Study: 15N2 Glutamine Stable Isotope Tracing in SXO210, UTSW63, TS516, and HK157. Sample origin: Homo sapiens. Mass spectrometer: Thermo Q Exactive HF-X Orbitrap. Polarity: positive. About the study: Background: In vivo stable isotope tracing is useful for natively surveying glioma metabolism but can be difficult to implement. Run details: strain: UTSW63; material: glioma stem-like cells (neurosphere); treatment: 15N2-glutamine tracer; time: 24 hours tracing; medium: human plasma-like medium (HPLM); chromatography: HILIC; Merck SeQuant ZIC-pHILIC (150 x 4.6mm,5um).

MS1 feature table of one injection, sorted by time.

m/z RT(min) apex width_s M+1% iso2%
77.071 7.85 3.9e4 6 - -
338.904 7.85 3.8e4 6 - -
222.987 7.87 2.3e5 6 - -
586.029 7.87 2.2e5 9 22 -
708.077 7.87 1.5e5 8 - -
264.972 7.87 1.5e5 6 - -
724.051 7.87 9.9e4 7 - -
768.086 7.87 7.1e4 12 - -
153.063 7.87 7.0e4 7 - -
280.945 7.87 5.0e4 6 - -
73.789 7.87 5.0e4 7 - -
145.097 7.87 4.4e4 22 - -
199.998 7.87 3.6e4 6 - -
602.004 7.89 1.6e5 7 - -
204.044 7.89 6.6e4 21 - -
105.042 7.89 5.7e4 5 - -
324.927 7.89 5.1e4 6 - -
250.024 7.89 4.6e4 9 - -
158.153 7.89 4.4e4 5 - -
724.078 7.89 3.6e4 5 - -
764.071 7.89 3.3e4 5 - -
359.027 7.89 2.5e4 12 - -
364.120 7.89 2.5e4 7 - -
260.906 7.91 5.4e4 14 - -
177.134 7.91 5.2e4 15 - -
222.000 7.91 3.9e4 9 - -
513.943 7.91 3.8e4 7 - -
114.893 7.93 5.4e4 11 - -
396.841 7.93 5.1e4 9 - -
87.044 7.93 4.1e4 7 - -
262.110 7.93 4.0e4 15 - -
392.869 7.93 4.0e4 11 - -
375.936 7.93 3.7e4 9 - -
107.966 7.93 2.7e4 7 - -
495.099 7.95 1.5e5 9 21 -
104.992 7.95 7.7e4 29 - -
518.898 7.95 5.4e4 9 34 -
380.867 7.95 5.0e4 11 - -
511.073 7.95 4.9e4 7 - -
125.071 7.95 4.3e4 8 - -
199.038 7.95 4.0e4 15 - -
376.896 7.95 3.7e4 13 - -
442.856 7.95 3.0e4 7 - -
278.902 7.95 3.0e4 11 - -
534.872 7.95 2.7e4 11 - -
398.838 7.95 2.5e4 11 - -
368.999 7.95 2.0e4 7 - -
344.064 7.96 1.4e5 9 16 -
338.883 7.96 8.7e4 11 - -
517.081 7.96 7.0e4 9 - -
322.909 7.96 5.9e4 11 - -
244.932 7.96 5.8e4 11 - -
533.055 7.96 4.3e4 7 - -
336.846 7.96 3.2e4 8 - -
517.901 7.96 2.7e4 7 - -
378.831 7.96 2.5e4 11 - -
305.898 7.96 2.0e4 6 - -
243.935 7.96 1.9e4 9 - -
177.024 7.98 2.3e5 6 - -
192.998 7.98 1.9e5 7 - -
155.042 7.98 1.7e5 7 - -
320.872 7.98 7.6e4 12 - -
398.849 7.98 5.6e4 9 - -
116.034 7.98 4.1e4 6 - -
208.972 7.98 3.7e4 7 - -
321.913 7.98 2.2e4 7 - -
122.106 7.98 2.1e4 6 - -
303.901 7.98 2.1e4 7 - -
422.958 7.98 1.9e4 5 - -
264.099 7.98 1.9e4 6 - -
416.860 7.98 1.9e4 5 - -
144.927 8.00 2.1e5 11 - -
87.055 8.00 1.2e5 9 - -
160.901 8.00 1.1e5 15 - -
210.997 8.00 2.9e4 7 - -
426.882 8.00 2.4e4 7 - -
194.997 8.00 2.3e4 11 - -
214.983 8.00 2.0e4 8 - -
274.957 8.00 1.9e4 5 - -
304.898 8.02 9.1e4 12 - -
382.875 8.02 4.3e4 11 - -
353.026 8.02 4.0e4 15 - -
171.016 8.02 3.3e4 8 - -
251.069 8.04 3.4e4 7 - -
354.857 8.04 2.4e4 8 - -
184.026 8.06 2.1e5 5 - -
372.100 8.06 4.4e4 15 - -
487.964 8.06 4.1e4 5 - -
90.074 8.06 2.5e4 7 - -
264.013 8.08 1.1e5 9 - -
118.061 8.08 8.6e4 7 - -
465.142 8.08 7.0e4 6 - -
95.085 8.08 6.9e4 39 - -
301.968 8.08 6.5e4 7 - -
228.036 8.10 2.4e5 10 - -
244.010 8.10 1.8e5 7 - -
449.086 8.10 1.3e5 8 - -
257.136 8.10 7.8e4 10 - -
270.147 8.10 6.1e4 3 - -
417.141 8.10 4.1e4 8 - -
